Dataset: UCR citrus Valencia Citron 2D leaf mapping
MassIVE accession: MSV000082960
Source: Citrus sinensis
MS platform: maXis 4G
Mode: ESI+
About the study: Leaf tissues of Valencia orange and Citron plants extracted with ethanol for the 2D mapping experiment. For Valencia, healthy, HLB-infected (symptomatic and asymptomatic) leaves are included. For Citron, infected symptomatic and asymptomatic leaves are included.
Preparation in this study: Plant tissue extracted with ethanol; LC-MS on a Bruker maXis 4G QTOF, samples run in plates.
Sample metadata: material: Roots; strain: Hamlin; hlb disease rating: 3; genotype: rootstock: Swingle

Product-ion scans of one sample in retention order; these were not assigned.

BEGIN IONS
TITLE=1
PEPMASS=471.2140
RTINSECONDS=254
227.0907 999
245.1434 611
267.1179 588
161.0621 463
425.1942 451
334.9843 400
281.0180 348
215.1013 343
197.9810 285
290.1097 274
349.1785 274
358.2688 274
395.1933 263
229.1195 246
END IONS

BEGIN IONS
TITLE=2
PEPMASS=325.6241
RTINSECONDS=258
282.0937 999
291.1020 866
238.0870 792
239.0780 296
303.1034 248
220.0956 243
230.1026 225
97.9937 204
269.1086 188
251.0945 178
195.1193 170
264.0848 162
285.1122 157
97.0287 152
END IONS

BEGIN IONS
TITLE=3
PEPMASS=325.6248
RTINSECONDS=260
291.0992 999
240.0868 794
285.1165 785
271.0930 751
286.1125 649
234.0910 521
239.0709 495
217.0392 478
211.0756 470
282.0941 470
213.0656 452
253.0930 452
233.0888 435
238.0866 435
END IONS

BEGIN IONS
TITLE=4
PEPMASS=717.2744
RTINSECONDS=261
717.2704 999
555.2201 196
657.2471 144
613.2741 87
229.0842 72
658.2499 64
242.1200 48
517.2103 43
673.2955 43
556.2234 40
230.0643 38
714.2489 37
713.2604 35
345.8004 33
END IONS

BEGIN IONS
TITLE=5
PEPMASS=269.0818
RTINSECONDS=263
257.0681 999
149.0590 331
122.0617 313
229.0822 210
121.0665 171
214.0477 164
242.0430 160
228.0658 142
251.0679 114
172.0795 107
130.0643 100
215.0218 92
256.1034 92
175.1355 82
END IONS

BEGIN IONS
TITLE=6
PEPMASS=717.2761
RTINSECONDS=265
717.2739 999
714.2626 58
657.2487 57
482.2435 54
613.2560 53
229.0844 51
614.2669 37
296.1340 34
265.0955 30
493.1874 30
403.6978 28
389.2012 26
578.1810 25
619.2523 25
END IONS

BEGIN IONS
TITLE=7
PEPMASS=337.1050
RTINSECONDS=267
337.1080 999
282.0941 611
294.1071 135
215.0832 101
291.0979 93
292.1249 91
320.8754 76
253.0567 72
312.9398 70
209.0612 67
251.0907 67
257.9217 65
289.0366 65
200.0830 63
END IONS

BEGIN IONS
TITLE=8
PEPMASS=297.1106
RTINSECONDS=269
297.1147 999
273.0735 283
81.0314 126
167.0896 115
115.0774 112
166.0839 112
233.0784 112
256.0988 108
294.1073 101
180.0430 98
222.9894 98
229.0878 98
283.0928 94
211.0281 87
END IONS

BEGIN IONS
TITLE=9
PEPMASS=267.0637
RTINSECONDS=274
267.0605 999
123.1166 72
133.1057 59
265.1049 52
251.1970 39
180.9486 36
216.9672 36
END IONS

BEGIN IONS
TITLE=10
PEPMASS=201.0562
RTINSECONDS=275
178.0411 999
169.0353 633
187.0459 580
201.0537 399
160.0283 364
158.0690 352
172.0856 251
192.0475 231
176.9777 226
185.0908 223
170.0688 191
151.0207 153
128.0632 148
130.0751 138
END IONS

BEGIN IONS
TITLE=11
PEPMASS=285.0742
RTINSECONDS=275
273.0621 999
267.0592 425
282.0946 316
245.0893 204
283.0960 187
282.0657 171
181.0890 142
193.0821 133
235.1367 129
261.0423 125
191.0389 121
205.0776 121
173.0680 117
229.0559 104
END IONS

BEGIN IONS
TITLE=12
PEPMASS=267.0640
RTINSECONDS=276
267.0667 999
251.2015 99
113.0598 75
161.0987 66
246.0774 64
138.9866 61
180.0569 61
205.0572 53
136.0420 50
195.0815 50
208.1125 50
92.0464 48
187.0980 48
257.0671 44
END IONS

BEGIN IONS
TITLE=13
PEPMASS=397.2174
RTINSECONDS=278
303.1387 999
197.1015 405
265.1606 376
304.1365 303
173.0953 270
237.1240 248
235.0737 179
378.1412 128
199.1103 124
171.0881 120
303.9056 117
355.0549 117
211.1443 113
218.0772 113
END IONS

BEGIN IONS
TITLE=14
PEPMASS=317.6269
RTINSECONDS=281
282.0938 999
283.1040 576
238.1072 357
294.1053 313
273.0859 236
252.1013 231
243.0978 221
269.1132 193
265.0869 151
231.0991 139
295.1234 132
173.1009 130
221.1171 124
259.1068 122
END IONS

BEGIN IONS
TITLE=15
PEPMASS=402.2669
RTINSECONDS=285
137.0297 999
380.1444 186
203.1791 142
402.2715 120
209.0372 112
188.0624 109
119.0868 104
176.0424 98
218.1337 96
333.0609 93
370.6852 90
282.0811 87
138.0277 85
185.0998 82
END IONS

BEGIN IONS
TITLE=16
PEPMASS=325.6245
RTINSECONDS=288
271.0954 999
305.1061 697
297.1197 603
285.1172 531
214.0809 479
239.0686 427
98.9739 395
200.0831 395
310.9799 375
313.0283 364
167.0863 354
177.0361 354
157.9969 343
227.0402 323
END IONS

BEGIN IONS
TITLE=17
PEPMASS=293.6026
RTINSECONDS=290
282.0962 999
273.0944 385
175.0379 289
252.1494 248
251.0627 192
269.0818 158
268.0987 140
197.0595 118
181.0690 115
250.0907 112
211.0594 109
186.0802 105
150.1306 102
251.0884 102
END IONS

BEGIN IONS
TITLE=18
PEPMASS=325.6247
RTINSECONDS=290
282.0923 999
231.0707 609
302.0896 539
95.0134 509
271.0981 490
232.0672 470
237.0899 460
253.0808 460
226.0675 430
311.1358 400
213.0521 360
294.0913 360
145.0665 340
293.8365 340
END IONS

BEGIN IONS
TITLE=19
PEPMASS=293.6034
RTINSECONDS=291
282.0933 999
251.0629 231
269.0742 148
291.1033 134
229.1048 112
268.0964 109
186.0660 95
183.1153 92
84.9589 90
249.1029 83
226.0759 80
278.8459 78
139.0437 75
237.0962 75
END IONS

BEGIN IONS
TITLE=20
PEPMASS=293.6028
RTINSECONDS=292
282.0978 999
251.0654 335
269.0827 318
199.0641 277
229.0869 266
274.3105 266
217.1012 254
222.0766 243
201.0931 225
291.0946 208
209.0577 202
252.1523 191
259.1083 179
213.0780 173
END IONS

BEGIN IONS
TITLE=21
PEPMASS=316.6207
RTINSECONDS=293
282.0932 999
294.1029 309
149.0608 178
251.0960 111
273.0936 84
97.9915 81
229.0967 80
291.1029 75
213.0559 71
303.1083 70
289.0447 69
159.0824 67
273.3179 66
288.0574 65
END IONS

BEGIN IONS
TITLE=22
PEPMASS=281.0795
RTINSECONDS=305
281.0785 999
259.1112 203
219.1035 145
264.0241 134
241.0927 124
160.0825 113
274.8830 113
279.0778 113
182.9862 109
115.0576 102
117.8550 102
227.0460 102
200.0919 98
275.0077 98
END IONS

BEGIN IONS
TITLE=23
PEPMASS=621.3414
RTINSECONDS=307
361.2357 999
259.1661 875
283.0941 825
281.0800 240
362.2379 215
277.1836 171
349.0038 135
155.0958 132
201.1247 127
558.0104 124
360.6724 121
246.1628 110
528.2827 110
181.1019 108
END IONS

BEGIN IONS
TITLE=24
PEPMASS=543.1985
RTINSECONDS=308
283.0948 999
507.4998 384
498.4947 357
510.0013 282
508.0019 277
451.4901 154
508.4883 122
284.0939 114
519.0140 99
280.0639 90
454.9375 89
522.0200 77
498.9742 72
453.9353 67
END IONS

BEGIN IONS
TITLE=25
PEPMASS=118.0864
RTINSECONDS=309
118.0868 999
96.9957 73
END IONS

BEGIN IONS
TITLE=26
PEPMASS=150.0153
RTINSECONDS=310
150.0151 999
132.0022 210
123.0885 46
END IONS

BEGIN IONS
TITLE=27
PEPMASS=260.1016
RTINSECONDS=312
260.1010 999
229.0518 759
227.0706 403
205.0488 341
244.0725 266
201.0565 240
217.0501 226
189.0520 225
177.0546 163
230.0561 143
243.0674 143
203.0697 137
203.0304 108
197.0951 100
END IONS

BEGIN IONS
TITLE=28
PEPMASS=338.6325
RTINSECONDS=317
234.0937 999
337.1027 981
98.9747 918
116.9865 646
176.0230 623
134.9955 590
158.0151 549
243.0978 541
273.1101 374
135.0834 369
221.1029 351
216.1139 292
282.1123 292
220.0900 285
END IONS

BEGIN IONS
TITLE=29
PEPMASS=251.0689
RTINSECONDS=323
251.0687 999
END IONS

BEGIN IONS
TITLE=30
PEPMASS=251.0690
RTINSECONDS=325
251.0687 999
134.0621 6
END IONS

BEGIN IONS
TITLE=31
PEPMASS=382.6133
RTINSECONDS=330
371.1067 999
266.0707 838
275.0749 402
257.0667 301
380.1108 275
303.0558 241
362.1014 199
229.0875 180
248.0621 83
211.0775 82
175.0392 76
230.0906 65
372.1059 64
267.0765 54
END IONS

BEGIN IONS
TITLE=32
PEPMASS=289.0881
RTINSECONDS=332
275.0770 999
266.0722 959
229.0871 255
257.0653 228
251.0682 117
287.0892 91
248.0587 85
276.0771 78
277.0711 45
175.0385 44
267.0746 42
269.0792 42
285.0458 35
274.9959 33
END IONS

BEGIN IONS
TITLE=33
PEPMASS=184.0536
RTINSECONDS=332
170.0443 999
161.0366 597
179.0453 397
152.0328 245
182.0546 154
171.0427 145
143.0250 130
173.0542 88
134.0218 75
180.0362 70
124.0360 61
149.0039 61
129.1440 57
125.9856 55
END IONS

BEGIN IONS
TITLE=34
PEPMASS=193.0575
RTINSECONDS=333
170.0419 999
193.0574 944
161.0348 384
152.0291 131
179.0465 122
162.9622 82
143.0202 60
181.0964 57
184.1862 57
151.8885 55
157.0614 55
167.9026 54
114.9719 52
138.0380 52
END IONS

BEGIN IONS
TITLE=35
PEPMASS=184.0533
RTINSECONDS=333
170.0423 999
161.0365 570
179.0476 548
182.0531 262
152.0312 205
184.0555 137
155.0854 109
159.9667 99
170.1069 77
141.0618 66
162.1363 66
142.0426 62
168.0597 60
172.9666 60
END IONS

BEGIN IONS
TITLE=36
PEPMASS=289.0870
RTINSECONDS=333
266.0710 999
275.0755 959
229.0849 311
257.0620 295
251.0677 194
276.0793 119
175.0402 106
170.0404 81
266.2799 74
211.0727 72
278.0826 68
187.0381 65
161.0390 55
213.0568 51
END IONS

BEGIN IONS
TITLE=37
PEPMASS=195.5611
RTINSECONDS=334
170.0416 999
161.0369 582
179.0479 467
193.0588 460
152.0308 180
184.0520 171
182.0505 111
128.0628 98
173.0445 69
157.0661 68
174.9701 62
147.0364 53
155.0855 50
133.0409 45
END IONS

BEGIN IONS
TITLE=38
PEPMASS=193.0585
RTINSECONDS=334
170.0424 999
193.0603 704
161.0364 554
179.0443 466
152.0359 208
142.0458 164
152.9473 106
184.0672 99
185.9579 83
165.8235 81
143.0307 76
182.0495 72
183.0377 69
172.0298 67
END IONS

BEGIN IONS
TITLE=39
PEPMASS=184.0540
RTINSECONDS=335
170.0398 999
161.0363 902
179.0481 502
152.0339 366
155.0876 178
159.9697 166
182.0524 156
115.9826 109
128.0651 101
184.0564 101
133.0204 89
133.1248 87
142.0542 82
161.0070 82
END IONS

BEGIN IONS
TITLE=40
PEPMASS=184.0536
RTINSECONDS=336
170.0437 999
161.0368 497
179.0497 293
159.9693 110
173.0430 83
105.0432 74
182.0516 71
129.0701 54
153.0358 42
142.0402 41
144.0221 41
157.0670 36
172.0306 36
113.9642 35
END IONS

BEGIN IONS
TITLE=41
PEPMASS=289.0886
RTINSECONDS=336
275.0769 999
266.0724 619
229.0874 440
257.0724 298
251.0713 150
278.0819 109
269.0799 74
155.0844 70
183.0822 64
248.0615 64
242.1198 58
211.0778 54
276.0696 52
175.0345 50
END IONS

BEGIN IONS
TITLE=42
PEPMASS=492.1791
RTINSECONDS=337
264.1006 999
489.2255 674
490.2317 285
282.1112 224
251.0683 181
445.2374 160
265.1044 137
401.2417 87
446.2391 58
373.1773 53
229.0886 46
269.0813 41
283.1133 33
374.1797 26
END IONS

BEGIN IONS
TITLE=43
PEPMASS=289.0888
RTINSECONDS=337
275.0760 999
266.0707 822
229.0870 372
257.0653 259
251.0713 180
242.1143 104
287.0815 104
276.0814 102
211.0769 99
175.0383 87
213.0583 82
278.0850 82
268.0683 81
248.0638 79
END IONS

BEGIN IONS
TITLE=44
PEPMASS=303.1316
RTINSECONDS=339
240.1115 999
258.0797 546
206.0749 505
258.1251 482
263.1246 417
287.0762 417
243.1157 411
269.0687 406
281.0777 399
261.1044 358
286.0789 341
113.0600 259
201.0462 259
218.0930 253
END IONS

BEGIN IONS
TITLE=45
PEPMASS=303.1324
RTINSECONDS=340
287.0776 999
258.0812 756
249.1154 662
286.0717 587
272.0524 419
259.0945 398
241.1098 378
252.1290 331
260.0952 297
182.0970 290
244.0570 283
231.9304 277
201.1627 243
237.9368 236
END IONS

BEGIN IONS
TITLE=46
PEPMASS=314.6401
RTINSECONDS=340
240.1079 999
187.0405 962
149.0617 768
257.0805 671
271.1102 441
241.0836 437
219.0872 425
249.1169 409
203.0352 336
261.1292 275
258.1190 259
303.0889 243
218.1113 239
215.0846 235
END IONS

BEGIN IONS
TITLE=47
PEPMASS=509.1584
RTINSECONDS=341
281.0792 999
251.0669 370
282.0809 230
299.0905 202
269.0771 142
476.1373 130
266.0706 87
229.0848 84
303.0579 82
321.0650 78
252.0696 64
383.1237 60
300.0968 54
509.1646 49
END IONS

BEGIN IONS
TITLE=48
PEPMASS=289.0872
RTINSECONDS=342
275.0769 999
266.0713 887
251.0671 368
229.0876 310
257.0673 252
269.0779 183
175.0405 135
287.0883 134
266.2695 61
201.0567 55
211.0773 51
248.2756 45
230.0887 43
274.0706 41
END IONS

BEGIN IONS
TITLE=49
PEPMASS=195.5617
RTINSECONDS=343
170.0425 999
179.0461 611
161.0368 570
193.0600 561
152.0324 235
174.9716 160
182.0537 160
184.0537 127
155.0889 116
143.0175 85
156.0418 82
83.9772 69
129.0697 69
182.0211 64
END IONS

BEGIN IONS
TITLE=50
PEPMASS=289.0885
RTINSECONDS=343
275.0770 999
266.0719 503
229.0864 332
257.0677 176
251.0686 133
267.0727 114
266.2977 65
276.0762 64
273.0583 63
187.0395 61
285.0448 59
284.0821 54
211.0737 52
230.0876 50
END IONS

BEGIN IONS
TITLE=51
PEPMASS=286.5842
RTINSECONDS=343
275.0756 999
266.0720 703
257.0706 556
181.0856 367
229.0856 350
197.1147 304
267.1597 228
239.1640 223
179.0469 201
273.0778 169
225.1131 157
182.0966 135
210.1251 118
252.1046 115
END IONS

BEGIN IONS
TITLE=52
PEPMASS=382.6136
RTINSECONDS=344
371.1062 999
229.0867 698
266.0706 495
275.0739 379
380.1057 328
303.0552 301
257.0640 242
187.0376 230
211.0747 191
161.0967 185
175.0399 185
248.0586 164
348.1355 161
371.1472 155
END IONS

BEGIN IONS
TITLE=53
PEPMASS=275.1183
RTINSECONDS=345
259.1003 999
266.0753 273
234.0916 258
273.1663 171
145.0676 155
229.0892 140
264.2259 136
201.0546 124
229.0465 121
228.1052 115
208.0474 102
252.9746 102
268.7550 102
147.0457 99
END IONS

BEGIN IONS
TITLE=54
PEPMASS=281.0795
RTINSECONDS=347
281.0793 999
END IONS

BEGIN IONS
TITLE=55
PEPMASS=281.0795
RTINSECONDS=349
281.0793 999
181.0895 273
196.1129 191
266.1540 68
180.0817 51
224.1062 34
168.0824 25
167.0737 16
194.0955 15
238.1575 14
182.0972 12
195.1044 12
210.1265 6
222.1285 6
END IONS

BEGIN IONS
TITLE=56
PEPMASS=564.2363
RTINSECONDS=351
306.1469 999
281.0791 394
307.1498 186
181.0893 154
299.0885 136
196.1128 128
259.0964 106
324.1565 97
266.1559 87
284.1641 61
282.0829 54
337.1063 39
432.1932 31
203.0651 24
END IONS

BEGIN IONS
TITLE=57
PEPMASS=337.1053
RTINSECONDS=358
310.0703 999
337.1033 799
325.0922 149
264.0648 143
308.0904 133
284.0576 125
296.0914 125
312.9291 114
254.0822 113
311.0759 84
278.0794 80
175.0413 75
242.0487 72
248.0573 72
END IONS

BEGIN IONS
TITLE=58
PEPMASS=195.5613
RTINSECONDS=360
170.0418 999
193.0602 700
161.0383 569
179.0464 397
184.0574 215
182.0501 172
152.0270 129
174.9717 125
158.0713 100
142.0432 97
194.0566 83
165.0682 82
173.0476 79
133.0439 75
END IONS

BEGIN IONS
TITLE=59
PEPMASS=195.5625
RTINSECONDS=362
170.0421 999
161.0359 494
179.0485 414
193.0568 365
184.0594 197
173.0467 173
182.0524 158
168.0569 103
152.0268 89
143.0244 70
133.0372 66
183.0775 66
159.0482 64
157.0691 59
END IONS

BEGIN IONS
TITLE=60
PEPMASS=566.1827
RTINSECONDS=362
337.1074 999
338.1024 943
337.1397 293
251.0694 274
316.1206 211
339.1023 167
259.1019 126
345.0747 109
248.8732 102
341.2090 102
265.0913 90
338.2545 87
449.6501 87
250.9409 85
END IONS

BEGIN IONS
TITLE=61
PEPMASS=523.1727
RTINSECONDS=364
265.0844 999
281.0790 193
266.0884 144
299.0895 51
282.0847 27
267.0890 22
272.0551 21
END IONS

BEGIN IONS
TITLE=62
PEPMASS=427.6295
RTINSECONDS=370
416.1200 999
296.0821 764
287.0764 391
333.0659 303
425.1267 273
259.0981 270
407.1201 157
305.0849 154
417.1293 128
379.0712 114
205.0483 89
315.0551 77
243.0662 72
189.0541 68
END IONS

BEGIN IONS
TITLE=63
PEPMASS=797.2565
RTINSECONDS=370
281.0797 999
539.1690 422
299.0897 283
282.0834 147
540.1718 116
536.1617 101
536.6638 56
300.0932 51
416.1214 38
537.1655 30
541.1799 25
322.1044 25
296.0799 23
END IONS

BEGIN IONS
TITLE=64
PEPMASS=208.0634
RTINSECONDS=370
176.0430 999
185.0481 790
208.0622 583
194.0524 390
167.0352 280
171.0482 136
84.9517 127
139.0270 102
148.0465 93
183.9829 91
143.9945 88
116.9896 85
170.0390 82
200.0536 79
END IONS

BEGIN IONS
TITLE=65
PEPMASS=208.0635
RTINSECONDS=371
185.0499 999
176.0429 424
162.0061 266
194.0563 242
185.2373 198
84.9591 178
197.0564 165
205.0634 121
167.0323 111
155.0871 108
186.0634 108
133.0389 98
147.0201 94
135.0201 84
END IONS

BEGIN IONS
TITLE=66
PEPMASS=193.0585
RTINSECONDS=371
161.0379 999
170.0412 982
193.0606 378
179.0480 312
152.0313 292
169.9277 144
133.0408 127
161.1388 117
169.0430 117
114.9753 103
129.0665 96
74.9945 86
185.0670 86
167.0705 79
END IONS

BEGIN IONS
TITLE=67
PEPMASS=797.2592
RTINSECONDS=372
281.0798 999
299.0900 366
539.1680 327
282.0830 166
540.1713 132
281.0360 36
565.2416 34
300.0927 24
322.1056 23
541.1735 22
END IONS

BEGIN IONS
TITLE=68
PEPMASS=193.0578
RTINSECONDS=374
170.0420 999
161.0383 953
179.0447 379
193.0592 291
135.0497 258
187.0411 142
181.0677 125
183.9601 125
191.0503 125
184.0507 121
128.9496 112
182.0574 112
189.0237 108
161.1984 104
END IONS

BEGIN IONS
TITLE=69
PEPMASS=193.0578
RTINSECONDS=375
170.0403 999
190.0726 284
152.0320 263
177.8012 140
184.0521 137
193.0571 137
161.0365 133
179.0615 127
142.0448 116
155.0341 113
150.0658 99
130.9843 96
182.0530 96
124.0345 92
END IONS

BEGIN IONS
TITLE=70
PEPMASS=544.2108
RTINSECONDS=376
286.1214 999
280.1317 896
281.1346 215
287.1239 201
507.5019 104
498.4949 81
281.0814 71
258.1514 47
202.0905 43
299.0923 42
297.1082 41
519.0119 39
282.1503 37
229.0845 35
END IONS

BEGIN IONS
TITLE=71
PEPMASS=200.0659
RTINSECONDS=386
186.0564 999
191.0548 815
185.0449 781
176.0398 562
106.9945 551
165.0766 448
143.0556 425
176.9765 425
198.0622 413
174.9951 356
125.0041 344
167.0415 321
197.0542 321
158.9719 310
END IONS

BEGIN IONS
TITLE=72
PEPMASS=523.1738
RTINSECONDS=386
281.0789 999
265.0840 437
299.0908 309
282.0819 170
283.0949 95
267.1005 78
322.1026 61
266.0872 42
300.0990 37
392.1303 34
393.1284 33
273.0630 33
280.1319 33
243.1071 29
END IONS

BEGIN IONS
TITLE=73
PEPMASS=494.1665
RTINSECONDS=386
251.0685 999
265.0853 940
269.0777 314
283.0925 287
252.0726 116
267.1017 90
266.0874 76
289.0909 65
386.1169 61
270.0858 52
385.1267 51
203.0711 50
282.0831 48
245.0828 48
END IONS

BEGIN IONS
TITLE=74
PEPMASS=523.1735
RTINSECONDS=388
281.0797 999
299.0889 355
265.0836 342
282.0824 189
283.0956 119
392.1267 64
300.0935 53
520.2036 42
266.0890 36
284.1003 26
267.1030 26
401.1364 26
243.1031 25
399.1250 25
END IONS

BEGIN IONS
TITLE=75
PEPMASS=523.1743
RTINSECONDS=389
281.0789 999
265.0847 508
299.0923 398
282.0808 267
283.0966 130
267.0978 93
498.5131 55
266.0867 54
505.1538 52
227.0703 49
280.9566 44
520.2102 43
243.0712 42
298.9119 41
END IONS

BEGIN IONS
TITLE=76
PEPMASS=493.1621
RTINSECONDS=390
265.0835 999
251.0669 829
386.1125 484
184.0754 466
266.0710 397
267.0967 379
269.0813 311
395.1184 204
303.0555 181
283.0913 179
362.0924 164
281.0811 128
189.0589 123
353.0876 119
END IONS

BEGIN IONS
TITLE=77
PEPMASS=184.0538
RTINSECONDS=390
170.0420 999
161.0347 585
152.0308 377
179.0453 284
182.0540 245
174.9752 195
178.0618 192
129.0683 179
141.9518 146
172.0431 142
97.9676 132
158.0281 132
135.0210 106
155.0892 99
END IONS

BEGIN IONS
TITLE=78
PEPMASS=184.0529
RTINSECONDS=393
170.0410 999
161.0391 546
143.0261 190
171.0505 180
182.0503 147
123.0437 115
123.0799 115
184.0545 111
84.9600 104
133.9796 104
157.0619 104
146.0304 101
162.0091 101
179.0477 97
END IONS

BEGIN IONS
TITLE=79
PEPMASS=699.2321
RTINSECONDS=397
376.1159 999
346.1065 618
354.1352 248
347.1079 246
377.1197 200
324.1230 190
355.1415 99
671.1465 90
229.0862 85
325.1339 72
631.1274 55
428.1005 54
294.0772 51
361.2296 50
END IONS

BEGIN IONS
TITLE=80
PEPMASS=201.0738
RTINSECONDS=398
201.0721 999
178.0589 953
187.0632 565
176.9814 240
169.0516 233
194.9935 198
131.0891 127
175.1534 127
186.0459 117
177.0821 109
149.0354 106
192.2275 99
119.0810 92
190.0626 88
END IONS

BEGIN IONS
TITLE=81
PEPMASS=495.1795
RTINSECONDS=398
251.0692 999
267.1004 900
285.1119 388
269.0771 263
252.0724 191
268.0999 130
387.1419 119
274.0868 91
184.0741 68
379.1259 67
283.0917 64
286.1144 64
308.1279 63
270.0850 57
END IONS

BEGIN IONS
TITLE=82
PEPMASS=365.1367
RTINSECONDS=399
365.1363 999
335.1271 103
321.1114 16
341.0833 13
350.1157 13
319.2395 11
194.0630 10
261.1080 10
199.0697 10
196.0146 10
363.2585 10
162.1320 8
232.0568 8
244.0652 8
END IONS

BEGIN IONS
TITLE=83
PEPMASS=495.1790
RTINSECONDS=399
267.0995 999
251.0700 638
246.1247 221
285.1121 178
247.1262 169
268.1036 163
269.0760 152
184.0753 121
245.1169 113
291.1051 108
387.1454 101
283.0919 85
252.0731 82
265.0828 52
END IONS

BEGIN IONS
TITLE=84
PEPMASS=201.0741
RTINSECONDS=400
187.0644 999
178.0561 661
201.0763 590
190.0701 323
160.0514 187
173.1030 134
169.0531 125
192.0736 107
160.0863 76
145.0645 65
155.0893 62
116.1040 56
176.9800 56
115.0548 51
END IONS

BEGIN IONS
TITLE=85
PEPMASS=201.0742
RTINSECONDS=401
187.0619 999
178.0585 966
201.0756 539
190.0650 238
169.0541 166
177.0559 140
160.0501 128
189.0507 120
146.9645 100
176.9790 100
148.0693 95
192.0675 82
179.0591 79
181.0342 79
END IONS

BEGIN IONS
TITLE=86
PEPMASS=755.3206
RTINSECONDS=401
267.1001 999
285.1112 295
268.1036 209
511.2130 207
508.2052 125
395.1521 121
508.7084 99
512.2155 87
395.6524 73
396.1546 69
265.0868 64
291.1110 55
282.1027 45
402.1460 45
END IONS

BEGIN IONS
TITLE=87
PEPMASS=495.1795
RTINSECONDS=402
251.0690 999
267.0981 934
493.1617 689
285.1116 383
269.0755 188
274.0883 184
265.0840 179
184.0731 157
268.1068 135
252.0756 120
380.1282 92
272.0692 84
131.0855 78
270.0797 78
END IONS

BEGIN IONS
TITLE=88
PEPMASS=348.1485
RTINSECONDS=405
323.1042 999
308.1096 412
314.1028 404
332.1169 247
323.0615 204
325.1125 204
322.1283 145
315.0921 132
335.6601 132
189.0549 128
186.0711 119
206.1117 115
273.0757 115
188.0765 111
END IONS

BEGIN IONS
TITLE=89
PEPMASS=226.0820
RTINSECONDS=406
175.0399 999
203.0656 873
214.0593 778
224.0794 539
159.0428 515
213.0533 502
212.0656 413
187.0758 329
203.8283 323
187.0399 311
97.0788 305
129.0663 257
182.0402 227
177.0576 221
END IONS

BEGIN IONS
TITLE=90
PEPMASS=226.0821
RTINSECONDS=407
212.0717 999
175.0412 914
213.0555 900
203.0690 582
187.0740 363
159.0489 354
187.0352 336
224.0796 282
215.0793 224
173.0642 220
201.0562 175
214.0669 157
173.0385 148
175.0024 143
END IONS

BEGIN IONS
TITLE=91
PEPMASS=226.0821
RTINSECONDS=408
212.0712 999
203.0649 925
175.0427 707
159.0474 702
131.0506 450
214.0615 391
145.0661 376
187.0432 336
213.0624 297
187.0757 272
157.0693 247
215.0728 242
147.0434 237
189.0587 208
END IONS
